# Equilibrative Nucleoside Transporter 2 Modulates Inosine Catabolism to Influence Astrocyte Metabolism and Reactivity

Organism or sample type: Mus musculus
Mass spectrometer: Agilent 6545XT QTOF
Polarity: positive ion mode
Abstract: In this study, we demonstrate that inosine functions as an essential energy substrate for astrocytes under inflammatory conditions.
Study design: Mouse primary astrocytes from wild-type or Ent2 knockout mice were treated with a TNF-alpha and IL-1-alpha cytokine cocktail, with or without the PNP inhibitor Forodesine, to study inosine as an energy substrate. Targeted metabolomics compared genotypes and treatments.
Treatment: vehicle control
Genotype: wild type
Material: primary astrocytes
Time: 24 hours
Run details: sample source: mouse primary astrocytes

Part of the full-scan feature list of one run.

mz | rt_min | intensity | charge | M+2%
82.065 | 1.30 | 2.0e3 | - | -
130.160 | 1.31 | 5.2e3 | 1 | -
111.055 | 1.31 | 3.4e3 | - | -
180.175 | 1.32 | 1.6e3 | - | -
201.102 | 1.35 | 1.6e3 | - | -
175.053 | 1.37 | 1.5e3 | - | -
226.180 | 1.38 | 1.7e4 | 1 | -
266.172 | 1.38 | 7.1e3 | 1 | -
244.190 | 1.38 | 1.7e3 | - | -
198.185 | 1.38 | 1.5e3 | - | -
181.109 | 1.43 | 4.2e3 | 1 | -
386.084 | 1.44 | 1.1e4 | 1 | 7
167.093 | 1.46 | 5.4e4 | - | -
346.035 | 1.46 | 8.0e3 | 1 | -
368.016 | 1.47 | 3.6e3 | 1 | 13
314.992 | 1.48 | 1.0e4 | 1 | 10
235.119 | 1.48 | 1.5e3 | - | -
81.045 | 1.49 | 3.5e3 | - | -
168.096 | 1.49 | 3.1e3 | - | -
118.086 | 1.49 | 3.0e3 | - | -
104.071 | 1.49 | 1.6e3 | - | -
139.097 | 1.49 | 2.6e3 | - | -
283.949 | 1.49 | 2.2e3 | 1 | -
122.081 | 1.49 | 1.7e3 | - | -
134.082 | 1.50 | 1.3e4 | 1 | -
284.994 | 1.51 | 2.2e3 | - | -
132.012 | 1.53 | 2.4e4 | 1 | 3
86.060 | 1.54 | 3.6e3 | - | -
150.112 | 1.54 | 3.0e3 | 1 | -
84.045 | 1.59 | 1.4e3 | - | -
143.082 | 1.61 | 1.4e4 | 1 | -
86.096 | 1.61 | 1.6e3 | - | -
82.065 | 1.62 | 1.8e3 | - | -
125.071 | 1.63 | 1.0e4 | - | -
150.055 | 1.63 | 2.9e3 | 1 | -
126.055 | 1.63 | 1.9e3 | - | -
108.044 | 1.64 | 2.1e3 | - | -
144.927 | 1.65 | 2.0e3 | - | -
128.953 | 1.66 | 3.0e3 | - | -
119.035 | 1.68 | 1.8e4 | 1 | -
136.063 | 1.69 | 6.9e5 | 1 | -
92.024 | 1.69 | 1.9e3 | - | -
94.040 | 1.69 | 1.5e3 | - | -
109.051 | 1.69 | 3.1e3 | - | -
98.975 | 1.71 | 1.6e3 | - | -
58.065 | 1.75 | 4.0e3 | - | -
106.066 | 1.76 | 1.7e3 | - | -
150.112 | 1.77 | 2.0e3 | - | -
116.107 | 1.78 | 9.6e3 | 1 | -
99.081 | 1.79 | 4.8e3 | - | -
506.064 | 1.79 | 1.4e3 | 1 | -
268.103 | 1.79 | 9.3e3 | 1 | -
448.011 | 1.80 | 9.8e3 | - | -
226.082 | 1.80 | 2.2e3 | 1 | -
152.070 | 1.81 | 7.1e3 | 1 | -
112.051 | 1.82 | 4.5e3 | - | -
114.067 | 1.83 | 2.2e5 | 1 | -
115.123 | 1.83 | 1.5e3 | - | -
100.076 | 1.83 | 1.3e3 | - | -
84.081 | 1.84 | 1.7e4 | 1 | -
146.165 | 1.84 | 1.4e4 | 1 | -
129.139 | 1.84 | 1.1e4 | 1 | -
159.028 | 1.84 | 3.3e3 | - | -
141.138 | 1.84 | 2.9e3 | - | -
215.223 | 1.84 | 2.8e4 | 1 | -
203.223 | 1.84 | 1.3e4 | 1 | -
158.165 | 1.84 | 1.2e4 | - | -
89.108 | 1.84 | 4.8e3 | - | -
72.081 | 1.84 | 4.3e3 | 1 | -
112.112 | 1.84 | 3.9e3 | 1 | -
98.096 | 1.84 | 3.1e3 | - | -
127.123 | 1.84 | 3.1e3 | - | -
121.064 | 1.84 | 2.0e3 | - | -
227.223 | 1.85 | 1.2e4 | 1 | -
224.128 | 1.85 | 3.6e3 | 1 | -
121.040 | 1.86 | 3.9e3 | 1 | -
85.051 | 1.88 | 4.5e3 | - | -
246.170 | 1.88 | 2.1e3 | - | -
137.046 | 1.89 | 1.3e5 | 1 | 1
127.073 | 1.89 | 9.3e4 | 1 | -
182.030 | 1.89 | 1.6e3 | - | -
110.035 | 1.89 | 1.3e3 | - | -
449.014 | 1.89 | 1.6e3 | - | -
200.047 | 1.90 | 4.1e4 | 1 | 22
154.042 | 1.90 | 2.3e4 | 1 | 23
119.073 | 1.90 | 2.3e3 | - | -
149.024 | 1.90 | 1.7e3 | - | -
141.011 | 1.90 | 1.5e3 | - | -
105.090 | 2.03 | 2.5e3 | - | -
88.064 | 2.07 | 3.5e3 | - | -
177.043 | 2.08 | 6.2e3 | - | -
232.043 | 2.08 | 2.1e3 | - | -
52.087 | 2.08 | 1.9e3 | - | -
181.038 | 2.08 | 1.4e3 | - | -
179.040 | 2.09 | 5.5e3 | - | -
338.050 | 2.09 | 2.7e3 | - | -
287.044 | 2.09 | 2.1e3 | - | -
283.050 | 2.09 | 2.1e3 | - | -
340.047 | 2.09 | 1.8e3 | - | -
230.046 | 2.09 | 1.5e3 | - | -
285.046 | 2.09 | 3.0e3 | - | -
150.022 | 2.10 | 1.6e3 | - | -
181.999 | 2.12 | 1.9e3 | - | -
233.004 | 2.13 | 2.0e3 | - | -
183.996 | 2.13 | 1.8e3 | - | -
127.074 | 2.14 | 1.4e3 | - | -
149.024 | 2.14 | 1.7e3 | - | -
136.062 | 2.14 | 1.7e3 | - | -
58.995 | 2.19 | 2.3e3 | - | -
102.055 | 2.19 | 1.5e3 | - | -
56.049 | 2.19 | 1.4e3 | - | -
217.064 | 2.19 | 1.4e5 | 1 | 2
201.087 | 2.19 | 3.4e4 | 1 | -
186.022 | 2.19 | 2.1e4 | 1 | 4
100.022 | 2.19 | 1.8e4 | 1 | 4
114.037 | 2.19 | 1.2e4 | 1 | 4
146.027 | 2.19 | 9.8e3 | 1 | 4
172.006 | 2.19 | 6.3e3 | 1 | 5
99.055 | 2.19 | 5.9e3 | 1 | -
137.045 | 2.19 | 5.4e3 | - | -
185.038 | 2.19 | 3.7e3 | - | -
144.065 | 2.19 | 3.3e3 | - | -
223.069 | 2.19 | 3.0e3 | - | -
160.042 | 2.19 | 3.0e3 | - | -
155.082 | 2.19 | 2.7e3 | - | -
98.060 | 2.19 | 2.4e3 | - | -
170.044 | 2.19 | 1.6e3 | - | -
183.077 | 2.19 | 1.4e3 | - | -
140.016 | 2.19 | 1.4e3 | - | -
203.049 | 2.20 | 5.9e4 | 1 | 3
225.030 | 2.20 | 5.9e3 | 1 | -
185.074 | 2.20 | 5.5e3 | 1 | -
199.054 | 2.20 | 2.6e3 | 1 | -
232.154 | 2.20 | 2.0e3 | - | -
77.038 | 2.20 | 1.5e3 | - | -
273.175 | 2.21 | 7.1e4 | 1 | 2
120.081 | 2.21 | 2.8e4 | 1 | -
230.132 | 2.21 | 9.5e3 | 1 | 4
103.054 | 2.21 | 2.9e3 | - | -
187.089 | 2.21 | 1.7e3 | - | -
166.086 | 2.22 | 3.3e3 | 1 | -
216.116 | 2.22 | 1.3e3 | - | -
334.052 | 2.24 | 1.7e4 | 1 | 6
159.091 | 2.24 | 2.9e3 | 1 | -
187.071 | 2.24 | 2.6e3 | - | -
356.034 | 2.25 | 2.3e3 | - | -
188.070 | 2.26 | 7.0e3 | 1 | -
138.091 | 2.26 | 4.5e3 | - | -
271.085 | 2.27 | 7.1e3 | 1 | -
152.057 | 2.28 | 1.0e4 | - | -
110.071 | 2.28 | 2.2e3 | - | -
182.055 | 2.29 | 3.3e3 | - | -
357.133 | 2.33 | 1.7e3 | 1 | -
185.038 | 2.34 | 1.5e3 | - | -
260.070 | 2.35 | 1.0e4 | 1 | -
282.052 | 2.35 | 3.1e3 | 1 | -
58.065 | 2.35 | 2.8e3 | - | -
379.115 | 2.35 | 1.5e3 | - | -
284.067 | 2.36 | 3.8e4 | 1 | 3
262.086 | 2.36 | 3.1e4 | 1 | 3
244.075 | 2.36 | 2.3e4 | - | -
214.017 | 2.36 | 1.7e4 | 1 | 3
130.050 | 2.36 | 1.2e4 | 1 | -
245.060 | 2.36 | 1.0e4 | - | -
231.043 | 2.36 | 1.0e4 | 1 | 3
84.045 | 2.36 | 6.9e3 | - | -
227.048 | 2.36 | 6.3e3 | 1 | -
116.016 | 2.36 | 5.9e3 | - | -
116.107 | 2.36 | 5.6e3 | - | -
300.041 | 2.36 | 3.1e3 | - | -
117.066 | 2.36 | 2.7e3 | - | -
103.086 | 2.36 | 1.7e3 | - | -
112.051 | 2.37 | 6.3e3 | - | -
386.084 | 2.37 | 3.0e3 | 1 | 11
147.077 | 2.37 | 3.0e3 | - | -
133.043 | 2.37 | 2.5e3 | - | -
83.060 | 2.38 | 2.4e3 | - | -
98.975 | 2.39 | 1.5e3 | - | -
220.118 | 2.39 | 4.0e3 | 1 | -
242.099 | 2.39 | 2.0e3 | - | -
139.097 | 2.40 | 2.2e3 | - | -
81.045 | 2.40 | 1.5e3 | - | -
500.137 | 2.41 | 1.5e3 | 1 | -
128.953 | 2.43 | 1.9e3 | - | -
189.033 | 2.44 | 1.9e3 | - | -
282.119 | 2.44 | 1.8e3 | 1 | -
150.077 | 2.44 | 1.5e3 | - | -
146.165 | 2.46 | 8.4e3 | - | -
335.106 | 2.46 | 2.0e3 | 1 | -
187.071 | 2.47 | 8.8e3 | - | -
122.082 | 2.48 | 1.0e5 | 1 | 1
112.112 | 2.48 | 4.2e3 | - | -
104.071 | 2.49 | 1.9e4 | 1 | 5
129.139 | 2.49 | 1.2e4 | 1 | -
132.102 | 2.49 | 5.2e3 | 1 | -
98.096 | 2.49 | 5.0e3 | 1 | -
127.123 | 2.49 | 4.2e3 | - | -
74.060 | 2.49 | 1.6e3 | - | -
216.042 | 2.49 | 1.0e5 | 1 | 20
170.037 | 2.49 | 8.9e4 | 1 | 24
